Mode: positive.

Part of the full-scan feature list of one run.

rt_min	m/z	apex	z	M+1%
13.45	102.090	1.5e1	-	-
13.45	448.253	4.3e1	-	-
13.45	966.533	2.9e1	-	-
13.46	284.909	2.1e1	-	-
13.47	269.095	1.4e1	-	-
13.48	541.179	5.0e1	-	-
13.48	336.324	2.8e1	-	-
13.48	291.107	2.1e1	-	-
13.48	506.249	2.0e1	-	-
13.49	537.187	5.7e1	-	-
13.49	448.258	4.1e1	-	-
13.49	263.238	1.7e1	-	-
13.50	271.092	3.2e1	-	-
13.50	435.247	2.7e1	-	-
13.50	313.259	2.7e1	-	-
13.50	304.976	3.4e1	-	-
13.50	579.201	1.5e1	-	-
13.51	141.985	3.7e1	-	-
13.51	154.964	2.1e1	-	-
13.51	245.878	1.9e1	-	-
13.51	526.411	1.7e1	-	-
13.51	117.958	1.5e1	-	-
13.52	540.191	4.5e1	-	-
13.52	154.994	2.2e1	-	-
13.52	140.953	1.4e1	-	-
13.53	491.282	2.8e1	-	-
13.54	143.960	6.4e1	-	-
13.54	101.069	2.1e1	-	-
13.55	417.236	3.8e1	-	-
13.55	241.885	3.7e1	-	-
13.55	484.274	2.9e1	-	-
13.56	313.263	2.3e1	-	-
13.56	511.729	1.6e1	-	-
13.56	186.978	3.7e1	-	-
13.56	711.199	2.6e1	-	-
13.56	100.011	2.3e1	-	-
13.57	466.258	5.2e1	-	-
13.58	182.968	5.7e1	-	-
13.59	184.988	5.0e1	-	-
13.59	1021.460	2.5e1	-	-
13.59	435.258	2.4e1	-	-
13.60	336.320	2.9e1	-	-
13.61	529.390	1.7e1	-	-
13.61	1019.452	1.3e1	-	-
13.62	509.284	3.0e1	-	-
13.62	542.186	2.7e1	-	-
13.62	580.209	2.1e1	-	-
13.63	473.265	2.5e1	-	-
13.63	641.108	1.5e1	-	-
13.63	117.962	1.4e1	-	-
13.64	243.881	3.8e1	-	-
13.64	115.966	3.4e1	-	-
13.64	269.099	1.8e1	-	-
13.64	435.244	1.5e1	-	-
13.65	142.987	2.3e1	-	-
13.66	165.989	2.2e1	-	-
13.66	467.263	1.9e1	-	-
13.66	539.691	1.5e1	-	-
13.66	101.011	1.4e1	-	-
13.67	182.968	5.3e1	-	-
13.67	491.272	3.4e1	-	-
13.67	1021.440	2.2e1	-	-
13.67	100.012	1.9e1	-	-
13.67	138.977	1.5e1	-	-
13.68	304.975	3.5e1	-	-
13.68	277.215	2.8e1	-	-
13.69	537.187	6.4e1	-	-
13.69	243.885	3.7e1	-	-
13.69	1021.464	3.1e1	-	-
13.70	511.224	4.2e1	-	-
13.70	639.111	3.1e1	-	-
13.70	154.965	2.3e1	-	-
13.70	284.915	1.8e1	-	-
13.71	578.196	4.9e1	-	-
13.71	141.957	3.7e1	-	-
13.71	300.974	3.6e1	-	-
13.71	685.124	1.8e1	-	-
13.71	1023.444	1.3e1	-	-
13.72	536.180	4.5e1	-	-
13.72	538.192	3.1e1	-	-
13.72	512.221	1.7e1	-	-
13.73	580.203	2.6e1	-	-
13.73	639.122	2.4e1	-	-
13.73	917.500	1.7e1	-	-
13.73	1022.454	1.4e1	-	-
13.74	290.608	5.8e1	2	24
13.74	271.094	4.1e1	-	-
13.74	117.961	1.4e1	-	-
13.75	291.608	2.4e1	-	-
13.75	641.109	1.6e1	-	-
13.76	607.245	2.2e1	-	-
13.77	542.192	2.0e1	-	-
13.78	101.072	1.9e1	-	-
13.78	182.963	5.3e1	-	-
13.78	223.988	4.0e1	-	-
13.79	140.994	5.2e1	-	-
13.80	141.961	6.6e1	-	-
13.80	145.956	2.4e1	-	-
13.81	291.112	1.3e1	-	-
13.83	545.378	1.7e1	-	-
13.84	113.015	3.8e1	-	-
13.84	142.990	2.9e1	-	-
13.84	101.506	1.6e1	-	-
13.85	284.916	2.2e1	-	-
13.86	182.971	5.7e1	-	-
13.86	165.989	2.8e1	-	-
13.86	138.978	2.1e1	-	-
13.87	417.238	3.7e1	-	-
13.87	258.902	1.4e1	-	-
13.88	143.960	6.6e1	-	-
13.88	110.018	4.0e1	-	-
13.88	408.364	1.7e1	-	-
13.88	614.483	1.4e1	-	-
13.89	537.185	1.7e1	-	-
13.89	141.985	4.0e1	-	-
13.89	245.879	2.7e1	-	-
13.90	243.885	5.6e1	-	-
13.90	137.966	1.4e1	-	-
13.91	154.968	3.0e1	-	-
13.93	338.285	1.3e1	-	-
13.94	284.908	3.2e1	-	-
13.95	100.012	2.8e1	-	-
13.95	144.979	2.1e1	-	-
13.95	128.949	1.3e1	-	-
13.96	158.962	2.3e1	-	-
13.98	101.509	1.5e1	-	-
13.99	241.881	3.8e1	-	-
14.00	243.883	5.9e1	-	-
14.00	114.013	1.3e1	-	-
14.03	178.990	1.4e1	-	-
14.03	286.910	1.4e1	-	-
14.05	165.985	2.7e1	-	-
14.05	145.954	2.7e1	-	-
14.05	371.092	1.5e1	-	-
14.05	245.229	1.5e1	-	-
14.06	154.973	2.2e1	-	-
14.07	141.957	4.4e1	-	-
14.07	284.911	2.5e1	-	-
14.08	243.886	5.0e1	-	-
14.08	485.105	1.9e1	-	-
14.09	113.966	3.0e1	-	-
14.09	526.432	2.0e1	-	-
14.09	117.961	1.4e1	-	-
14.09	101.010	1.4e1	-	-
14.10	263.232	3.8e1	-	-
14.11	112.517	4.0e1	-	-
14.11	144.984	2.4e1	-	-
14.11	466.429	1.4e1	-	-
14.13	332.145	3.7e1	-	-
14.13	235.163	1.6e1	-	-
14.15	433.068	2.0e1	-	-
14.15	338.277	1.3e1	-	-
14.16	333.150	6.5e1	-	-
14.16	243.882	5.4e1	-	-
14.16	610.364	2.4e1	-	-
14.17	101.071	2.3e1	-	-
14.18	336.153	5.7e1	-	-
14.18	144.976	1.9e1	-	-
14.20	693.442	2.4e1	-	-
14.20	158.961	1.4e1	-	-
14.20	101.505	1.4e1	-	-
14.21	145.958	2.5e1	-	-
14.21	807.400	1.4e1	-	-
14.21	117.960	1.4e1	-	-
14.22	141.984	4.7e1	-	-
14.22	335.262	4.1e1	-	-
14.22	713.470	2.3e1	-	-
14.23	143.959	6.4e1	-	-
14.23	140.993	4.2e1	-	-
14.23	186.983	3.7e1	-	-
14.23	468.431	1.8e1	-	-
14.24	142.989	2.4e1	-	-
14.25	728.492	6.7e1	-	-
14.25	385.189	5.2e1	-	-
14.25	141.958	4.9e1	-	-
14.25	739.912	2.3e1	2	97
14.26	337.276	4.1e1	-	-
14.26	693.460	3.4e1	-	-
14.26	806.376	2.6e1	-	-
14.26	814.406	1.7e1	-	-
14.27	241.885	3.1e1	-	-
14.27	625.316	2.8e1	-	-
14.27	536.179	1.9e1	-	-
14.27	271.090	4.9e1	-	-
14.27	433.235	3.1e1	-	-
14.27	417.240	2.1e1	-	-
14.27	538.190	1.3e1	-	-
14.27	245.225	1.3e1	-	-
14.28	573.391	3.3e1	-	-
14.29	143.957	6.1e1	-	-
14.29	337.268	4.5e1	-	-
14.29	223.986	3.9e1	-	-
14.29	263.232	3.7e1	-	-
14.29	526.439	1.4e1	-	-
14.30	537.187	3.5e1	-	-
14.30	145.955	2.7e1	-	-
14.31	672.430	3.6e1	-	-
14.31	385.180	3.3e1	-	-
14.31	165.988	2.5e1	-	-
14.31	570.454	1.9e1	-	-
14.31	478.448	1.3e1	-	-
14.32	271.095	4.6e1	-	-
14.32	615.409	4.5e1	-	-
14.32	243.887	5.4e1	-	-
14.33	113.015	3.8e1	-	-
14.33	115.963	2.7e1	-	-
14.33	101.008	1.4e1	-	-
14.34	186.978	4.4e1	-	-
14.34	483.274	4.1e1	-	-
14.34	142.985	2.5e1	-	-
14.34	117.955	1.6e1	-	-
14.35	302.980	2.2e1	-	-
14.35	640.141	1.6e1	-	-
14.36	243.881	4.9e1	-	-
14.37	540.185	4.1e1	-	-
14.37	578.189	2.4e1	-	-
14.37	245.879	2.4e1	-	-
14.37	613.218	1.4e1	-	-
14.38	965.529	2.2e1	-	-
14.38	511.224	2.0e1	-	-
14.38	542.189	1.7e1	-	-
14.38	271.598	1.7e1	-	-
14.38	540.191	4.1e1	-	-
14.38	422.386	1.7e1	-	-
14.39	113.961	2.1e1	-	-
14.39	417.237	2.0e1	-	-
14.39	452.398	1.7e1	-	-
14.39	543.175	1.7e1	-	-
14.41	537.191	3.1e1	-	-
14.41	966.535	2.1e1	-	-
14.41	399.306	2.0e1	-	-
14.41	156.993	1.3e1	-	-
14.42	145.956	3.0e1	-	-
14.42	443.336	1.7e1	-	-
14.43	284.906	3.5e1	-	-
14.43	101.074	1.8e1	-	-
14.43	141.981	5.0e1	-	-
14.43	269.097	2.3e1	-	-
14.43	286.906	1.3e1	-	-
14.44	182.963	6.0e1	-	-
14.44	506.256	2.2e1	-	-
14.44	313.907	1.4e1	-	-
14.44	552.544	1.3e1	-	-
14.45	312.258	3.0e1	-	-
14.47	243.882	6.3e1	-	-
14.47	594.588	1.3e1	-	-
14.48	223.991	4.4e1	-	-
14.48	467.266	4.0e1	-	-
14.48	369.193	1.5e1	-	-
14.49	367.188	5.4e1	-	-
14.50	284.914	3.4e1	-	-
14.50	578.191	3.0e1	-	-
14.51	269.093	2.4e1	-	-
14.52	512.217	1.4e1	-	-
14.53	271.093	5.3e1	2	42
14.53	552.551	1.5e1	-	-
14.54	140.994	5.2e1	-	-
14.54	546.493	1.5e1	-	-
14.54	540.191	4.4e1	-	-
14.54	337.272	1.9e1	-	-
14.55	241.889	3.4e1	-	-
14.56	141.984	4.2e1	-	-
14.56	639.134	3.3e1	-	-
14.56	100.010	2.9e1	-	-
14.56	685.109	2.5e1	-	-
14.57	143.961	6.8e1	-	-
14.57	141.957	3.8e1	-	-
14.57	115.966	3.0e1	-	-
14.57	101.069	2.3e1	-	-
14.57	536.522	1.4e1	-	-
14.58	540.198	4.7e1	-	-
14.58	165.990	2.1e1	-	-
14.58	687.119	1.9e1	-	-
14.58	433.227	1.6e1	-	-
14.59	291.608	2.7e1	-	-
14.60	520.476	1.5e1	-	-
14.60	113.963	1.9e1	-	-
14.60	580.201	1.8e1	-	-
14.60	286.906	1.8e1	-	-
14.60	606.599	1.6e1	-	-
14.60	966.531	1.5e1	-	-
14.61	145.954	2.5e1	-	-
14.61	550.540	1.7e1	-	-
14.61	478.433	1.4e1	-	-
14.62	257.264	6.1e1	-	-
14.62	467.274	5.8e1	-	-
14.62	223.990	4.2e1	-	-
14.62	284.907	3.4e1	-	-
14.62	245.881	3.0e1	-	-
14.62	304.969	1.9e1	-	-
14.63	243.884	5.6e1	-	-
14.63	144.981	2.1e1	-	-
14.63	506.470	1.5e1	-	-
14.63	548.510	1.5e1	-	-
14.64	537.184	3.8e1	-	-
14.65	302.975	4.6e1	-	-
14.65	685.122	2.7e1	-	-
14.65	738.376	4.4e1	-	-
14.65	269.088	2.3e1	-	-
14.66	659.282	6.6e1	-	-
14.66	682.356	5.2e1	-	-
14.66	388.142	3.7e1	-	-
14.66	780.252	2.9e1	-	-
14.66	721.365	2.4e1	-	-
14.66	566.546	1.6e1	-	-
14.67	636.293	4.8e1	-	-
14.67	367.621	4.5e1	-	-
14.67	639.119	4.3e1	-	-
14.67	223.986	4.0e1	-	-
14.67	668.337	3.8e1	-	-
14.67	485.286	3.4e1	-	-
14.67	388.638	1.8e1	-	-
14.67	244.887	1.7e1	-	-
14.67	352.323	1.7e1	-	-
14.67	682.152	1.3e1	-	-
14.68	655.328	4.3e1	-	-
14.68	529.389	4.2e1	-	-
14.68	496.478	2.4e1	-	-
14.68	589.241	1.4e1	-	-
14.69	314.279	4.9e1	-	-
14.69	965.532	3.7e1	-	-
14.69	506.255	3.2e1	-	-
14.69	511.219	1.7e1	-	-
14.69	620.599	1.3e1	-	-
14.70	243.881	5.8e1	-	-
14.70	726.463	2.5e1	-	-
14.70	522.503	2.1e1	-	-
14.70	433.229	1.7e1	-	-
14.71	512.227	1.5e1	-	-
14.71	291.112	1.4e1	-	-
14.71	272.088	1.4e1	-	-
14.71	158.971	1.3e1	-	-
14.71	271.596	2.1e1	-	-
14.72	467.269	6.0e1	-	-
14.72	449.259	4.7e1	-	-
14.72	337.271	1.8e1	-	-
14.73	270.596	3.4e1	-	-
14.73	641.108	2.7e1	-	-
14.74	145.957	2.9e1	-	-
14.75	536.173	2.5e1	-	-
14.75	502.216	1.9e1	-	-
14.76	302.978	5.3e1	-	-
14.76	113.965	1.9e1	-	-
14.76	968.556	1.6e1	-	-
14.76	560.511	1.8e1	-	-
14.76	546.491	1.6e1	-	-
14.77	483.271	4.3e1	-	-
14.77	290.605	3.7e1	-	-
14.77	510.499	2.4e1	-	-
14.77	300.976	2.2e1	-	-
14.77	538.529	2.0e1	-	-
14.77	144.987	1.7e1	-	-
14.78	271.092	6.2e1	-	-
14.78	518.460	1.8e1	-	-
14.78	590.562	1.7e1	-	-
14.79	506.259	3.4e1	-	-
14.79	354.335	2.8e1	-	-
14.79	1022.453	1.5e1	-	-
14.80	540.190	5.9e1	-	-
14.80	223.990	3.7e1	-	-
14.80	542.189	3.6e1	-	-
14.80	538.184	2.8e1	-	-
14.80	286.902	1.9e1	-	-
14.80	503.218	1.6e1	-	-
14.80	987.540	1.4e1	-	-
14.81	141.959	4.2e1	-	-
14.81	110.015	2.7e1	-	-
14.81	634.617	2.1e1	-	-
14.81	536.524	1.9e1	-	-
14.81	632.615	1.6e1	-	-
14.81	481.451	1.5e1	-	-
14.82	467.270	5.7e1	-	-
14.82	494.462	2.6e1	-	-
14.82	1021.457	2.2e1	-	-
14.82	1023.437	2.1e1	-	-
14.82	182.964	6.3e1	-	-
14.82	449.253	5.5e1	-	-
14.82	578.190	3.8e1	-	-
14.82	452.410	2.1e1	-	-
14.82	470.476	1.5e1	-	-
14.83	639.123	4.3e1	-	-
14.83	284.913	4.2e1	-	-
14.83	685.120	3.0e1	-	-
14.83	538.202	2.3e1	-	-
14.84	594.597	2.3e1	-	-
14.84	613.204	1.4e1	-	-
14.84	523.495	1.3e1	-	-
14.85	453.788	2.3e1	-	-
14.85	560.533	2.1e1	-	-
14.85	286.910	1.9e1	-	-
14.85	269.091	1.9e1	-	-
14.85	563.545	1.5e1	-	-
14.87	507.266	5.5e1	-	-
14.87	283.284	4.6e1	-	-
14.87	967.527	2.2e1	-	-
14.87	1024.462	1.4e1	-	-
14.87	536.508	2.3e1	-	-
14.87	524.517	2.1e1	-	-
14.87	567.559	1.3e1	-	-
14.88	245.876	3.6e1	-	-
